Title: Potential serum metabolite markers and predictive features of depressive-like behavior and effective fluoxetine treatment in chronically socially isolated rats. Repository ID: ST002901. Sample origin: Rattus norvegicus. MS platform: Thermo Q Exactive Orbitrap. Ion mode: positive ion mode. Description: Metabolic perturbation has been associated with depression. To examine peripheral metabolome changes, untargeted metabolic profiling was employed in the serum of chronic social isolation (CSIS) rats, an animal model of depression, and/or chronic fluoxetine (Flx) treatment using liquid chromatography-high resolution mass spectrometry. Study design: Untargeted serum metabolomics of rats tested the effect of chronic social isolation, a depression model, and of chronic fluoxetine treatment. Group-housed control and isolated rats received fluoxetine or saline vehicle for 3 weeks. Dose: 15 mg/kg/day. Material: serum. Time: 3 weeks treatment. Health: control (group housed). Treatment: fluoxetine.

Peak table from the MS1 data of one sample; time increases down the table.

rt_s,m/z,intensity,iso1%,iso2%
396,188.0702,9.3e4,-,-
396,172.1328,8.6e4,-,-
396,149.0149,8.2e4,-,-
396,172.0964,7.0e4,-,-
396,97.0758,6.8e4,-,-
396,61.0411,6.5e4,-,-
396,181.0226,6.1e4,-,-
396,156.0805,5.7e4,-,-
396,288.1547,5.5e4,-,-
396,130.0649,5.4e4,-,-
396,169.0644,5.3e4,-,-
396,154.0229,4.7e4,-,-
396,257.1125,3.9e4,-,-
396,158.0961,3.8e4,-,-
396,165.0098,3.6e4,-,-
396,105.0445,3.2e4,-,-
396,101.0724,2.7e4,-,-
399,205.0410,1.6e6,18,36
399,125.0150,1.2e6,10,28
399,151.0306,1.1e6,8,29
399,223.0515,9.7e5,11,33
399,222.0675,6.3e5,12,35
399,142.0774,6.3e5,13,-
399,120.0805,5.9e5,10,-
399,138.9945,5.7e5,-,-
399,115.0540,4.0e5,12,-
399,163.0305,3.7e5,-,-
399,141.0696,3.4e5,15,-
399,105.0421,3.2e5,-,-
399,236.0831,3.1e5,18,26
399,149.0455,2.8e5,-,-
399,312.1102,2.8e5,-,-
399,122.0267,2.7e5,-,-
399,116.0618,2.4e5,-,-
399,133.1050,2.3e5,-,-
399,358.1121,2.1e5,-,-
399,220.0812,2.1e5,-,-
399,182.0808,2.0e5,-,-
399,179.0254,2.0e5,-,-
399,117.0696,1.9e5,-,-
399,241.0757,1.9e5,-,-
399,128.0618,1.8e5,-,-
399,140.0701,1.6e5,-,-
399,213.9825,1.4e5,-,-
399,140.9913,1.4e5,-,-
399,165.0276,1.3e5,-,-
399,60.0186,1.2e5,-,-
399,162.0757,1.1e5,-,-
399,170.0723,9.8e4,-,-
399,172.9560,9.7e4,-,-
399,162.0226,9.0e4,-,-
399,223.9879,8.8e4,-,-
399,289.1535,8.4e4,-,-
399,182.0960,8.1e4,-,-
399,176.1131,7.5e4,-,-
399,126.0339,6.1e4,-,-
399,129.1043,5.8e4,-,-
399,251.0477,5.4e4,-,-
399,122.0598,5.0e4,-,-
399,148.0600,4.2e4,-,-
399,326.3771,3.6e4,-,-
399,124.0884,3.1e4,-,-
402,118.0860,1.2e6,-,-
402,84.0572,1.2e6,-,-
402,144.9819,1.2e6,-,-
402,116.0704,9.2e5,-,-
402,188.1277,8.5e5,10,-
402,74.0963,8.0e5,-,-
402,201.0866,6.1e5,11,-
402,200.1641,5.9e5,11,-
402,213.1228,5.6e5,12,-
402,224.0945,4.9e5,-,-
402,64.0159,4.5e5,-,-
402,159.0761,4.4e5,-,-
402,166.0530,4.0e5,-,-
402,370.3667,4.0e5,29,-
402,456.3307,3.8e5,-,-
402,67.0417,3.2e5,-,-
402,368.3512,2.3e5,-,-
402,130.1224,2.3e5,-,-
402,435.2049,2.0e5,-,-
402,170.1172,1.9e5,-,-
402,224.0113,1.5e5,-,-
402,83.0810,1.2e5,-,-
402,151.0962,1.0e5,-,-
402,113.0707,9.2e4,-,-
402,181.9879,8.8e4,-,-
402,205.0969,7.7e4,-,-
402,100.1118,6.7e4,-,-
402,109.0758,6.6e4,-,-
402,208.0600,6.6e4,-,-
402,298.3460,6.0e4,-,-
402,239.1483,6.0e4,-,-
402,83.0438,5.8e4,-,-
402,142.0860,5.6e4,-,-
402,243.0723,5.4e4,-,-
402,60.0809,4.8e4,-,-
402,251.1846,4.5e4,-,-
402,124.0585,4.5e4,-,-
402,215.9793,4.4e4,-,-
